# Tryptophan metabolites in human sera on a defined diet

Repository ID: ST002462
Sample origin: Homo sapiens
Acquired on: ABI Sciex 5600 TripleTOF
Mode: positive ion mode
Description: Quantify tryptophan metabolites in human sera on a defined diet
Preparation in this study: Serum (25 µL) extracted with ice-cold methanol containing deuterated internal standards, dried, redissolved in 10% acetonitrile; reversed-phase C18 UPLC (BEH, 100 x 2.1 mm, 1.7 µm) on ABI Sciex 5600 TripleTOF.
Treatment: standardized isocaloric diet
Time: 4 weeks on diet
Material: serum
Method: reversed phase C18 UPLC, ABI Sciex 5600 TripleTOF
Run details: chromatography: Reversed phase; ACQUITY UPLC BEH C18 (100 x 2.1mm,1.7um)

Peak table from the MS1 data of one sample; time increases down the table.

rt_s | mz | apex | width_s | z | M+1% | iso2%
19 | 132.976 | 7.4e1 | 14 | - | - | -
19 | 219.127 | 7.1e1 | 18 | - | - | -
19 | 115.063 | 6.9e1 | 23 | - | - | -
19 | 201.030 | 6.8e1 | 9 | - | - | -
19 | 95.057 | 6.3e1 | 28 | - | - | -
19 | 167.050 | 6.2e1 | 23 | - | - | -
21 | 122.975 | 1.4e2 | 30 | - | - | -
21 | 213.146 | 6.4e1 | 23 | - | - | -
23 | 465.499 | 5.7e2 | 14 | - | - | -
23 | 371.142 | 4.2e2 | 23 | - | - | -
23 | 391.329 | 4.1e2 | 12 | - | - | -
23 | 384.346 | 3.8e2 | 12 | - | - | -
23 | 297.289 | 2.7e2 | 16 | - | - | -
23 | 205.107 | 2.4e2 | 21 | - | - | -
23 | 141.001 | 2.1e2 | 23 | - | - | -
23 | 381.321 | 2.0e2 | 18 | - | - | -
23 | 392.334 | 1.9e2 | 14 | - | - | -
23 | 239.111 | 1.7e2 | 21 | - | - | -
23 | 221.176 | 1.7e2 | 14 | - | - | -
23 | 138.067 | 1.6e2 | 14 | - | - | -
23 | 270.308 | 1.5e2 | 23 | - | - | -
23 | 255.256 | 1.5e2 | 9 | - | - | -
23 | 151.089 | 1.2e2 | 16 | - | - | -
23 | 193.141 | 1.1e2 | 34 | - | - | -
23 | 111.971 | 1.0e2 | 16 | - | - | -
23 | 199.187 | 9.6e1 | 16 | - | - | -
23 | 185.140 | 8.7e1 | 21 | - | - | -
23 | 241.908 | 8.4e1 | 25 | - | - | -
23 | 109.074 | 7.7e1 | 16 | - | - | -
23 | 182.080 | 6.8e1 | 9 | - | - | -
23 | 148.111 | 6.6e1 | 9 | - | - | -
23 | 188.074 | 5.6e1 | 14 | - | - | -
23 | 153.069 | 5.4e1 | 14 | - | - | -
23 | 131.998 | 5.0e1 | 23 | - | - | -
23 | 79.059 | 4.5e1 | 23 | - | - | -
25 | 144.078 | 9.7e1 | 25 | - | - | -
25 | 85.947 | 4.8e1 | 25 | - | - | -
28 | 140.975 | 1.3e2 | 28 | - | - | -
28 | 185.112 | 7.8e1 | 18 | - | - | -
28 | 134.083 | 7.5e1 | 28 | - | - | -
28 | 131.941 | 6.6e1 | 28 | - | - | -
28 | 257.278 | 6.4e1 | 14 | - | - | -
28 | 111.126 | 4.6e1 | 25 | - | - | -
30 | 369.393 | 2.1e2 | 18 | - | - | -
30 | 239.263 | 8.5e1 | 39 | - | - | -
30 | 190.127 | 5.5e1 | 25 | - | - | -
30 | 235.124 | 5.5e1 | 23 | - | - | -
32 | 335.163 | 2.8e2 | 9 | - | - | -
32 | 177.072 | 2.1e2 | 11 | - | - | -
32 | 230.128 | 1.4e2 | 23 | - | - | -
32 | 132.014 | 1.4e2 | 11 | - | - | -
32 | 160.978 | 9.0e1 | 14 | - | - | -
32 | 108.053 | 6.8e1 | 32 | - | - | -
32 | 131.962 | 5.4e1 | 23 | - | - | -
32 | 88.082 | 4.5e1 | 23 | - | - | -
35 | 223.930 | 8.4e1 | 23 | - | - | -
35 | 227.162 | 8.2e1 | 18 | - | - | -
35 | 220.203 | 7.4e1 | 21 | - | - | -
35 | 165.078 | 7.0e1 | 32 | - | - | -
35 | 83.066 | 5.2e1 | 28 | - | - | -
37 | 161.028 | 4.5e2 | 9 | - | - | -
37 | 219.921 | 1.5e2 | 9 | - | - | -
37 | 351.344 | 1.4e2 | 25 | - | - | -
37 | 158.018 | 9.6e1 | 9 | - | - | -
37 | 354.359 | 9.1e1 | 9 | - | - | -
37 | 159.129 | 5.3e1 | 14 | - | - | -
39 | 145.048 | 9.3e2 | 7 | - | - | -
39 | 84.966 | 8.7e2 | 9 | - | - | -
39 | 112.015 | 7.8e2 | 9 | - | - | -
39 | 67.026 | 6.9e2 | 14 | - | - | -
39 | 56.968 | 4.4e2 | 9 | - | - | -
39 | 182.981 | 4.1e2 | 11 | - | - | -
39 | 55.010 | 2.0e2 | 16 | - | - | -
39 | 53.522 | 1.9e2 | 7 | - | - | -
39 | 125.997 | 1.7e2 | 14 | - | - | -
42 | 275.922 | 3.8e2 | 7 | - | - | -
42 | 295.182 | 1.3e2 | 12 | - | - | -
42 | 146.179 | 8.2e1 | 11 | - | - | -
42 | 221.110 | 7.5e1 | 23 | - | - | -
42 | 201.092 | 7.2e1 | 16 | - | - | -
44 | 177.078 | 9.9e2 | 16 | - | - | -
44 | 313.071 | 9.2e2 | 16 | 1 | 15 | -
44 | 476.964 | 6.7e2 | 9 | - | - | -
44 | 178.077 | 6.6e2 | 16 | - | - | -
44 | 84.087 | 6.5e2 | 14 | - | - | -
44 | 110.080 | 6.4e2 | 14 | - | - | -
44 | 340.970 | 6.1e2 | 9 | 1 | 23 | -
44 | 169.111 | 5.8e2 | 23 | - | - | -
44 | 189.178 | 4.9e2 | 16 | - | - | -
44 | 424.946 | 4.2e2 | 12 | - | - | -
44 | 161.144 | 4.0e2 | 23 | - | - | -
44 | 259.092 | 2.9e2 | 12 | - | - | -
44 | 492.942 | 2.8e2 | 12 | - | - | -
44 | 189.154 | 2.8e2 | 9 | - | - | -
44 | 245.075 | 2.1e2 | 16 | - | - | -
44 | 133.110 | 1.9e2 | 16 | - | - | -
44 | 155.093 | 1.7e2 | 16 | - | - | -
44 | 233.122 | 1.6e2 | 12 | - | - | -
44 | 239.116 | 1.4e2 | 18 | - | - | -
44 | 341.106 | 1.4e2 | 14 | - | - | -
